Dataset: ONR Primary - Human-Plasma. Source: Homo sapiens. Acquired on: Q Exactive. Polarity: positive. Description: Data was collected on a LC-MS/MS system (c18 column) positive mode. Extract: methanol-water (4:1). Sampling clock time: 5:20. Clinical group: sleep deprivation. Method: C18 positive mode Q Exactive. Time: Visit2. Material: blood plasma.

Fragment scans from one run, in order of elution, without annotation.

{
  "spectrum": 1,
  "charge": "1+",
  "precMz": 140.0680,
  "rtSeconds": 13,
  "mz_array": [140.0680, 126.9721, 118.0347, 117.9902, 117.9660, 116.9715, 116.9655, 114.0887, 100.0242, 98.9553, 82.0138, 80.9451, 74.0966, 67.9351, 57.9352, 56.9652],
  "intensity_array": [100, 2, 26, 2, 2, 7, 44, 6, 64, 3, 8, 7, 74, 6, 3, 9]
}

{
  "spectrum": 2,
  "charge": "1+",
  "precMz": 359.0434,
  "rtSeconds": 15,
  "mz_array": [359.0436, 315.0531, 301.0377, 287.0584, 270.0515, 269.0480, 257.0482, 255.0325, 226.0062, 204.0243, 199.9904, 189.0611, 160.0345, 146.0186, 138.0524, 134.0186, 132.0030, 62.9821],
  "intensity_array": [100, 5, 14, 18, 2, 55, 8, 8, 4, 15, 20, 3, 3, 5, 4, 5, 10, 11]
}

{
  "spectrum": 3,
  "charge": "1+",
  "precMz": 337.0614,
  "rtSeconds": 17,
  "mz_array": [337.0614, 279.0558, 261.0457, 247.0663, 233.0507, 221.0870, 217.0559, 204.0242, 203.0764, 178.0085, 175.0452, 164.0292, 160.0345, 146.0186, 138.0524, 132.0031, 80.9479, 62.9821],
  "intensity_array": [100, 16, 4, 7, 6, 6, 7, 30, 16, 7, 10, 4, 4, 6, 7, 18, 3, 4]
}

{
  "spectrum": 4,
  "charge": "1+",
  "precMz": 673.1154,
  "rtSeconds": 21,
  "mz_array": [381.0260, 337.0619, 315.0790, 301.9947, 279.0555, 247.0656, 221.0862, 204.0240, 203.0767, 199.9900],
  "intensity_array": [39, 100, 52, 2, 3, 3, 4, 4, 4, 4]
}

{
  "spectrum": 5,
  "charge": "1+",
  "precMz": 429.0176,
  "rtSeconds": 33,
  "mz_array": [385.0021, 331.0442, 305.0653, 287.0546, 243.0641, 225.0541, 77.0840, 61.9598],
  "intensity_array": [8, 100, 12, 45, 10, 16, 6, 6]
}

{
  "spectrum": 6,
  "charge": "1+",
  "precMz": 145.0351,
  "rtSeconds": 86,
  "mz_array": [122.0191, 118.0650, 104.0087, 102.9700, 97.0076, 84.9597],
  "intensity_array": [100, 12, 3, 4, 9, 16]
}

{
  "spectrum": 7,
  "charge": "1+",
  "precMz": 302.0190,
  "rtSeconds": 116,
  "mz_array": [302.0197, 292.9892, 121.9070, 117.9588, 112.0994, 70.0653, 55.0068],
  "intensity_array": [11, 7, 5, 7, 100, 28, 5]
}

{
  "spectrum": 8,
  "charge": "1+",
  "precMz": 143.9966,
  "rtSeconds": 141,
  "mz_array": [122.0191, 121.0267, 120.9807, 120.0234, 102.9700, 102.0129, 97.0075, 84.9597, 78.9971, 60.9580],
  "intensity_array": [72, 2, 13, 53, 22, 4, 23, 100, 4, 2]
}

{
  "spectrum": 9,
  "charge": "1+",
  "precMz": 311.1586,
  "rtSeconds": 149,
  "mz_array": [311.1595, 267.1692, 117.0546, 98.0335, 69.0450],
  "intensity_array": [75, 7, 29, 8, 100]
}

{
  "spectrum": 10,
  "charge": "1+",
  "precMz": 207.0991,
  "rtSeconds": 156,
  "mz_array": [207.0991, 149.0598, 143.9967, 125.9858, 120.9803, 102.9700, 84.9597, 69.0082],
  "intensity_array": [49, 6, 31, 7, 6, 23, 100, 3]
}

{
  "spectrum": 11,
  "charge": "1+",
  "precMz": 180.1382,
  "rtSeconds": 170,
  "mz_array": [180.1379, 166.0768, 156.9704, 152.0233, 148.9615, 140.0672, 139.9879, 134.0124, 123.0676, 116.9719, 116.0018, 113.9640, 97.9911, 90.9475, 56.9652],
  "intensity_array": [60, 2, 4, 2, 3, 2, 3, 33, 3, 24, 33, 2, 36, 2, 100]
}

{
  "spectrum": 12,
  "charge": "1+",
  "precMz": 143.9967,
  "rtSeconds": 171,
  "mz_array": [122.0191, 120.9808, 120.0234, 102.9702, 102.0131, 97.0076, 88.0231, 84.9597, 79.0181, 78.9971, 60.9582, 56.9651],
  "intensity_array": [100, 12, 53, 18, 5, 29, 7, 89, 5, 6, 4, 2]
}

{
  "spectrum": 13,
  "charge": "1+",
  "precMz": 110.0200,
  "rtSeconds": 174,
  "mz_array": [96.0093, 87.0040, 86.0069, 83.0607, 81.0698, 79.0544, 72.9374, 68.0379, 67.0545, 55.0547],
  "intensity_array": [10, 100, 2, 2, 5, 2, 3, 2, 18, 4]
}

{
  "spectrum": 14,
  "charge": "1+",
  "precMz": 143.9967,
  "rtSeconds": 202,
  "mz_array": [122.0191, 121.9662, 120.9807, 120.0235, 102.9701, 102.0129, 97.0076, 84.9597, 78.9971, 60.9581],
  "intensity_array": [100, 2, 9, 48, 19, 5, 26, 79, 4, 3]
}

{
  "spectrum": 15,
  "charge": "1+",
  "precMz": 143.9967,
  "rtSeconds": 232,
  "mz_array": [122.0191, 121.9658, 120.9808, 120.0235, 102.9701, 97.0075, 88.0230, 84.9597, 79.0180, 78.9970, 60.9580, 56.9653],
  "intensity_array": [100, 6, 9, 44, 17, 30, 8, 70, 7, 3, 6, 3]
}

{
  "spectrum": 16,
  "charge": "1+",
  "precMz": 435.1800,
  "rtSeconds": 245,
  "mz_array": [435.1748, 399.1973, 144.1372, 90.9444, 82.8788],
  "intensity_array": [100, 4, 2, 2, 2]
}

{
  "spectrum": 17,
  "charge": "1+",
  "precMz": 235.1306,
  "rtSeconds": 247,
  "mz_array": [235.1305, 189.0435, 160.0608, 151.0750, 99.0661],
  "intensity_array": [100, 14, 7, 13, 6]
}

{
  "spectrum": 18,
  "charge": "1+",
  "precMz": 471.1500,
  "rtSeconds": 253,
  "mz_array": [471.1514, 413.0056, 347.8259, 164.9201, 130.1633, 75.9258],
  "intensity_array": [100, 4, 4, 14, 4, 3]
}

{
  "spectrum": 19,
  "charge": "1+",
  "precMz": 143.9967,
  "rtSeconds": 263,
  "mz_array": [122.0191, 121.9658, 120.9807, 120.0235, 102.9702, 97.0076, 88.0229, 84.9597, 79.0181, 60.9581],
  "intensity_array": [100, 10, 7, 36, 14, 21, 9, 58, 19, 8]
}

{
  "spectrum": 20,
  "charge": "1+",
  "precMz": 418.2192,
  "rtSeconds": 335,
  "mz_array": [140.0376, 121.0921, 120.0888, 119.0855, 117.0548],
  "intensity_array": [11, 20, 71, 100, 3]
}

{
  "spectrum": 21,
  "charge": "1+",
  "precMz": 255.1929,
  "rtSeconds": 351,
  "mz_array": [255.1927, 232.9282, 204.9337, 192.8350, 176.9376, 91.1126, 66.9671],
  "intensity_array": [100, 12, 10, 5, 7, 5, 5]
}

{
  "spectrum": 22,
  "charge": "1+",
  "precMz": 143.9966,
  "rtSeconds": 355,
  "mz_array": [122.0191, 121.9660, 120.9808, 120.9646, 120.0233, 103.9555, 102.9703, 97.0076, 88.0231, 84.9597, 79.0180, 70.0128, 62.9294, 60.9579, 56.9651],
  "intensity_array": [68, 100, 6, 8, 14, 11, 8, 7, 21, 43, 33, 7, 16, 9, 3]
}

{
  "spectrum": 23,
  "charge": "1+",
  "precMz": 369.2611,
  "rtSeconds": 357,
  "mz_array": [369.2604, 328.3094, 293.0539, 91.0544, 72.0808],
  "intensity_array": [100, 6, 7, 11, 6]
}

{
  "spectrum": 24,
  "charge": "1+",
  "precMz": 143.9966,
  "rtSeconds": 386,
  "mz_array": [122.0191, 121.9660, 120.9807, 120.9646, 120.0233, 103.9555, 102.9702, 102.0912, 97.0284, 97.0074, 88.0231, 84.9598, 79.0180, 70.0128, 62.9294, 60.9580, 56.9652],
  "intensity_array": [38, 100, 3, 14, 12, 8, 9, 2, 3, 3, 63, 34, 78, 13, 22, 10, 10]
}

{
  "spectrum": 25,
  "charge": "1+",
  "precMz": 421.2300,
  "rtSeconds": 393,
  "mz_array": [421.2301, 321.1457, 221.0541, 146.9815, 63.9272],
  "intensity_array": [100, 36, 10, 41, 4]
}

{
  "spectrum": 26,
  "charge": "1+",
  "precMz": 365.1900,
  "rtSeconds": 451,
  "mz_array": [347.2930, 337.1674, 319.1563, 301.1461, 299.1300, 297.1127, 283.1351, 281.1197, 279.1037, 190.0834, 159.8172, 95.0855, 95.0496, 90.9477, 72.9374],
  "intensity_array": [8, 4, 98, 100, 28, 5, 16, 31, 19, 4, 4, 7, 5, 5, 8]
}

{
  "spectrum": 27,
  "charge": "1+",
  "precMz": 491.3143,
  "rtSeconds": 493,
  "mz_array": [491.3093, 401.3930, 382.0950, 320.7567, 319.7245, 287.7262, 272.8019, 269.1476, 268.1406, 211.0696, 80.9480, 77.9689, 61.8889, 57.0704],
  "intensity_array": [57, 15, 16, 18, 16, 17, 15, 81, 100, 35, 18, 31, 13, 27]
}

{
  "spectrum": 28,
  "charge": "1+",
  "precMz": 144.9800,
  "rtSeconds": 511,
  "mz_array": [144.9826, 121.9661, 120.9648, 103.9555, 62.9294],
  "intensity_array": [3, 100, 2, 11, 22]
}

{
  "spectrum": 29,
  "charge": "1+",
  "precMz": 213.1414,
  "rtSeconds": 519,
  "mz_array": [213.1420, 195.1308, 172.9557, 167.9513, 149.9404, 148.9435, 145.0430, 131.9297, 129.0475, 90.9031, 88.0756],
  "intensity_array": [19, 3, 2, 6, 100, 5, 6, 40, 3, 12, 6]
}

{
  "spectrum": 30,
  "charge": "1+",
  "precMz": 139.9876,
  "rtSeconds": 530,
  "mz_array": [139.9878, 116.9718, 114.0888, 113.9634, 98.9613, 90.9477, 74.0966, 72.9373, 57.9352],
  "intensity_array": [4, 100, 4, 3, 6, 2, 40, 6, 16]
}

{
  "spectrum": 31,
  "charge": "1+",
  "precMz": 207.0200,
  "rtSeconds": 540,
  "mz_array": [184.0016, 165.9908, 156.9909, 133.9745, 116.9722, 115.9641, 113.9635],
  "intensity_array": [10, 6, 4, 32, 6, 100, 4]
}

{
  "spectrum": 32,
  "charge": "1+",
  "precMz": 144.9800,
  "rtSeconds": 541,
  "mz_array": [144.9822, 121.9661, 120.9644, 103.9555, 62.9294],
  "intensity_array": [3, 100, 4, 10, 19]
}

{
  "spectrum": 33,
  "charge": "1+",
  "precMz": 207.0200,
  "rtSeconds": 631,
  "mz_array": [184.0012, 165.9901, 156.9902, 133.9744, 116.9717, 115.9639],
  "intensity_array": [12, 8, 2, 36, 2, 100]
}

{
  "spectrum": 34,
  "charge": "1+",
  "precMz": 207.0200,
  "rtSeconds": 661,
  "mz_array": [184.0015, 165.9908, 133.9745, 116.9719, 115.9640],
  "intensity_array": [11, 6, 38, 6, 100]
}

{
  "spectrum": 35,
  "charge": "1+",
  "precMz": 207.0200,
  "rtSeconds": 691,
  "mz_array": [184.0014, 165.9910, 156.9901, 133.9745, 116.9721, 115.9640],
  "intensity_array": [12, 6, 2, 40, 2, 100]
}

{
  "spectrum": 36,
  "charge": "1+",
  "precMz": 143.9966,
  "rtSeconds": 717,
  "mz_array": [122.0191, 121.9660, 120.9803, 120.9648, 120.0235, 119.9675, 116.9717, 103.9555, 102.9701, 97.0077, 88.0231, 84.9597, 79.0180, 70.0128, 62.9294, 61.9283, 60.9580, 56.9653],
  "intensity_array": [58, 70, 9, 27, 13, 4, 4, 7, 18, 9, 71, 70, 100, 9, 14, 4, 12, 15]
}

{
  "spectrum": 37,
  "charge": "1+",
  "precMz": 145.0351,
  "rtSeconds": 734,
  "mz_array": [122.0192, 121.9661, 104.0086, 103.9553, 102.9703, 97.0076, 84.9597, 62.9294],
  "intensity_array": [100, 26, 2, 2, 2, 10, 8, 5]
}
